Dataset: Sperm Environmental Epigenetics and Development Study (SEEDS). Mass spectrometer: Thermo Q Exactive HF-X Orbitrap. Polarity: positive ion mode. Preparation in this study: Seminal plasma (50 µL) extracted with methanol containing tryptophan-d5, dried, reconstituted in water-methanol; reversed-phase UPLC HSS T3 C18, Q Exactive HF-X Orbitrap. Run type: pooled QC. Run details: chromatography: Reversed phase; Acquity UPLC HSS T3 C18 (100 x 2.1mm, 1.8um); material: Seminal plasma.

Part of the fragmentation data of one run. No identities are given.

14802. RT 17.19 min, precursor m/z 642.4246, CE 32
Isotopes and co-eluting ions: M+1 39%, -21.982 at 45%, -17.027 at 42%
278.2837 ... 755 | 302.7635 ... 999 | 312.2979 ... 773

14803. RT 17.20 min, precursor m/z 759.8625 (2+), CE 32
124.9999 ... 48 | 184.0735 ... 999 | 185.0771 ... 88 | 598.8919 ... 109 | 599.8938 ... 42

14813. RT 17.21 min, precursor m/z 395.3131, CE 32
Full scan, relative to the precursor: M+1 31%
105.0347 ... 27 | 202.8720 ... 23 | 218.8696 ... 45 | 268.9655 ... 23 | 294.9570 ... 24 | 363.2894 ... 108 | 395.3156 ... 999

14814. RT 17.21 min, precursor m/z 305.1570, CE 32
51.9403 ... 45 | 67.9349 ... 89 | 84.9378 ... 32 | 201.8656 ... 97 | 202.8734 ... 213 | 203.8792 ... 77 | 216.8903 ... 40 | 217.8569 ... 31 | 218.8679 ... 281 | 219.8752 ... 103 | 220.8837 ... 362 | 221.8839 ... 27 | 230.8666 ... 30 | 232.8821 ... 21 | 234.8991 ... 62 | 242.9048 ... 51 | 290.9619 ... 97 | 305.1577 ... 999

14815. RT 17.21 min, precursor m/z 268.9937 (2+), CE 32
76.9330 ... 71 | 95.0853 ... 69 | 106.9439 ... 401 | 108.9593 ... 999 | 120.9588 ... 195 | 122.9758 ... 133 | 126.9703 ... 67 | 198.8834 ... 141 | 199.8888 ... 162 | 200.8965 ... 444 | 214.9143 ... 191 | 216.8918 ... 161 | 217.8985 ... 59 | 222.9511 ... 787 | 236.9683 ... 143 | 237.1136 ... 63 | 240.9627 ... 649 | 254.9781 ... 251

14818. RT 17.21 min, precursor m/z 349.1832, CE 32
139.0157 ... 12 | 200.8786 ... 36 | 216.8725 ... 23 | 218.8892 ... 33 | 268.9921 ... 9 | 272.9816 ... 69 | 302.9455 ... 22 | 320.9598 ... 38 | 349.1828 ... 999

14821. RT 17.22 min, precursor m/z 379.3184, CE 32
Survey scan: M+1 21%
63.0443 ... 333 | 184.0762 ... 447 | 347.1659 ... 999

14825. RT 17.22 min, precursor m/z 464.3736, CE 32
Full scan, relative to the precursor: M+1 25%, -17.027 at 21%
57.0699 ... 681 | 69.0702 ... 370 | 71.0857 ... 999 | 85.1014 ... 759 | 89.0598 ... 514 | 100.1120 ... 505 | 125.0596 ... 477 | 137.0619 ... 379 | 184.0716 ... 658 | 315.8026 ... 522 | 319.8102 ... 413 | 453.8928 ... 577

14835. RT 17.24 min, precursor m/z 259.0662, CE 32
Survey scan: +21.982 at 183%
67.9353 ... 53 | 167.0177 ... 95 | 170.1177 ... 42 | 183.0155 ... 68 | 185.0296 ... 277 | 197.0297 ... 126 | 201.0253 ... 78 | 201.8657 ... 54 | 213.0265 ... 43 | 215.0401 ... 980 | 215.0876 ... 40 | 218.8678 ... 141 | 219.8765 ... 148 | 227.0496 ... 83 | 231.0393 ... 55 | 245.0509 ... 999

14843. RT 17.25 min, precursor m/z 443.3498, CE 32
90.9759 ... 347 | 184.0741 ... 373 | 316.1585 ... 999 | 317.1618 ... 983

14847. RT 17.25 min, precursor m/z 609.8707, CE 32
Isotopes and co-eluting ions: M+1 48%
62.7385 ... 677 | 184.0719 ... 999 | 242.4308 ... 758 | 398.4323 ... 746

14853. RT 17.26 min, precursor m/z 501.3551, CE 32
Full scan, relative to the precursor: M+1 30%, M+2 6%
80.9479 ... 5 | 82.9454 ... 6 | 83.0605 ... 5 | 108.0181 ... 7 | 109.0266 ... 22 | 147.0423 ... 29 | 149.0221 ... 15 | 150.0292 ... 10 | 192.0368 ... 5 | 235.0585 ... 6 | 375.3243 ... 14 | 441.3194 ... 9 | 501.3560 ... 999

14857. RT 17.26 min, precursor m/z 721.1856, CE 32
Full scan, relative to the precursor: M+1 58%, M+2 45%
59.0606 ... 28 | 86.0962 ... 41 | 184.0738 ... 360 | 185.0787 ... 46 | 721.1901 ... 999

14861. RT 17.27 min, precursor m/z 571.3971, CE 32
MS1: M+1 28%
184.0403 ... 29 | 571.3980 ... 999

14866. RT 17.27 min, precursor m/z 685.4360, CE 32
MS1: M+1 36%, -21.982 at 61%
57.0693 ... 16 | 71.0862 ... 14 | 86.0960 ... 16 | 89.0596 ... 39 | 133.0871 ... 22 | 196.8064 ... 11 | 302.7983 ... 17 | 333.0475 ... 14 | 469.4502 ... 12 | 501.4531 ... 17 | 685.4357 ... 999

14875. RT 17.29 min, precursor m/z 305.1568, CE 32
51.9403 ... 48 | 67.9350 ... 88 | 84.9374 ... 24 | 201.8656 ... 99 | 202.8733 ... 223 | 203.8795 ... 75 | 216.8901 ... 45 | 217.8607 ... 23 | 218.8681 ... 278 | 219.8754 ... 104 | 220.8838 ... 377 | 221.8848 ... 39 | 230.8669 ... 33 | 234.8997 ... 57 | 242.9035 ... 46 | 277.8527 ... 20 | 290.9628 ... 104 | 305.1581 ... 999

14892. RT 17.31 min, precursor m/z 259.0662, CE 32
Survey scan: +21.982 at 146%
167.0194 ... 102 | 185.0299 ... 301 | 197.0293 ... 130 | 201.0252 ... 65 | 201.8661 ... 57 | 215.0403 ... 999 | 218.8688 ... 112 | 219.8762 ... 133 | 227.0503 ... 84 | 245.0508 ... 958

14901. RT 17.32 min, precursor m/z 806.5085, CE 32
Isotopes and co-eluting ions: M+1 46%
86.0963 ... 119 | 124.9993 ... 74 | 146.9817 ... 107 | 152.0060 ... 424 | 184.0734 ... 999 | 185.0744 ... 44 | 186.0754 ... 52 | 203.1431 ... 71 | 219.1296 ... 59 | 219.1745 ... 641 | 241.1571 ... 151 | 352.2789 ... 45 | 370.1726 ... 345 | 588.3388 ... 112 | 623.5021 ... 65 | 806.5116 ... 612

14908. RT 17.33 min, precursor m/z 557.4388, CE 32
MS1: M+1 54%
71.0499 ... 61 | 80.9477 ... 95 | 232.1069 ... 70 | 557.4388 ... 999

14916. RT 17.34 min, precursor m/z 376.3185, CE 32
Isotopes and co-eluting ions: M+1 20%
57.0705 ... 8 | 90.9768 ... 24 | 94.0738 ... 12 | 94.0856 ... 9 | 103.8960 ... 7 | 158.9651 ... 10 | 202.8746 ... 13 | 278.9411 ... 11 | 296.9543 ... 16 | 302.8114 ... 9 | 320.8711 ... 11 | 348.4116 ... 14 | 376.3194 ... 999

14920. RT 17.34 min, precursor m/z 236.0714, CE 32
51.9403 ... 199 | 80.9485 ... 149 | 83.9304 ... 219 | 106.9642 ... 219 | 107.9618 ... 999 | 108.9596 ... 220 | 118.9431 ... 148 | 119.9509 ... 134 | 125.9718 ... 397 | 127.9683 ... 133 | 130.9438 ... 231 | 174.0061 ... 805 | 176.0222 ... 437 | 189.9588 ... 207 | 190.0384 ... 142 | 207.9673 ... 286 | 208.0485 ... 172 | 221.9536 ... 138

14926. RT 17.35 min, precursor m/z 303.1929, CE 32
67.9350 ... 186 | 199.8728 ... 203 | 200.8774 ... 648 | 201.8896 ... 226 | 202.8841 ... 235 | 216.8725 ... 722 | 217.8819 ... 331 | 218.8911 ... 894 | 232.8949 ... 424 | 244.8885 ... 661 | 256.8914 ... 336 | 257.8407 ... 249 | 260.8850 ... 263 | 271.1516 ... 269 | 274.9051 ... 996 | 275.8535 ... 326 | 288.9734 ... 176 | 303.1898 ... 999

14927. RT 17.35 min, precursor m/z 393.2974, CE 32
51.3411 ... 657 | 86.3497 ... 728 | 161.5371 ... 649 | 349.4086 ... 999

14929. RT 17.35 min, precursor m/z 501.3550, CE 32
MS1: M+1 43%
100.9390 ... 8 | 108.0178 ... 11 | 109.0264 ... 20 | 147.0423 ... 25 | 149.0214 ... 20 | 150.0286 ... 17 | 302.7645 ... 12 | 375.3253 ... 15 | 446.0619 ... 8 | 501.3569 ... 999

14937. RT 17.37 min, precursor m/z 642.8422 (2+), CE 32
126.0552 ... 359 | 138.0551 ... 320 | 144.0657 ... 257 | 168.0655 ... 111 | 186.0762 ... 329 | 204.0868 ... 539 | 261.0035 ... 97 | 264.2685 ... 999 | 265.2726 ... 168 | 279.0020 ... 258 | 279.9999 ... 217 | 321.0228 ... 104 | 333.0246 ... 136 | 381.0320 ... 105 | 382.0295 ... 104 | 520.5085 ... 173 | 918.5485 ... 103 | 919.5442 ... 98

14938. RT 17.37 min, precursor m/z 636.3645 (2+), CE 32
226.0683 ... 36 | 347.0938 ... 25 | 365.1035 ... 27 | 388.1216 ... 59 | 406.1345 ... 23 | 636.3642 ... 999 | 722.5529 ... 95 | 723.5613 ... 27 | 884.6078 ... 240 | 885.6114 ... 90 | 1046.6589 ... 26 | 1249.7299 ... 557 | 1250.7335 ... 308

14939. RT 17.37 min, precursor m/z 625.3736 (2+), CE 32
138.0554 ... 77 | 186.0763 ... 65 | 204.0877 ... 87 | 226.0683 ... 61 | 264.2685 ... 999 | 265.2716 ... 131 | 282.2779 ... 60 | 347.0960 ... 76 | 365.1021 ... 45 | 388.1212 ... 144 | 550.1803 ... 53 | 616.3697 ... 178 | 616.8695 ... 92 | 712.2283 ... 306 | 713.2378 ... 53 | 730.2383 ... 378 | 731.2428 ... 75 | 884.6014 ... 99

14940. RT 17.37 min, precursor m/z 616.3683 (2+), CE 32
226.0684 ... 57 | 264.2686 ... 999 | 265.2719 ... 117 | 282.2790 ... 62 | 347.0954 ... 53 | 388.1215 ... 158 | 616.3652 ... 175 | 712.2278 ... 290 | 713.2303 ... 50 | 730.2385 ... 413 | 731.2379 ... 82

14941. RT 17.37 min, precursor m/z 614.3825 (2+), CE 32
96.0449 ... 54 | 126.0549 ... 360 | 138.0550 ... 584 | 144.0658 ... 131 | 168.0653 ... 194 | 186.0766 ... 214 | 204.0872 ... 352 | 252.2692 ... 87 | 264.2686 ... 999 | 264.3324 ... 43 | 265.2733 ... 110 | 282.2789 ... 105 | 520.5099 ... 230 | 521.5102 ... 48 | 844.6073 ... 99

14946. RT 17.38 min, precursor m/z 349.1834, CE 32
80.9476 ... 10 | 139.0153 ... 22 | 196.9702 ... 13 | 200.8788 ... 29 | 216.8751 ... 26 | 218.8886 ... 29 | 272.9823 ... 69 | 298.7891 ... 8 | 302.9466 ... 42 | 317.2014 ... 9 | 320.9610 ... 54 | 338.9745 ... 11 | 349.1830 ... 999
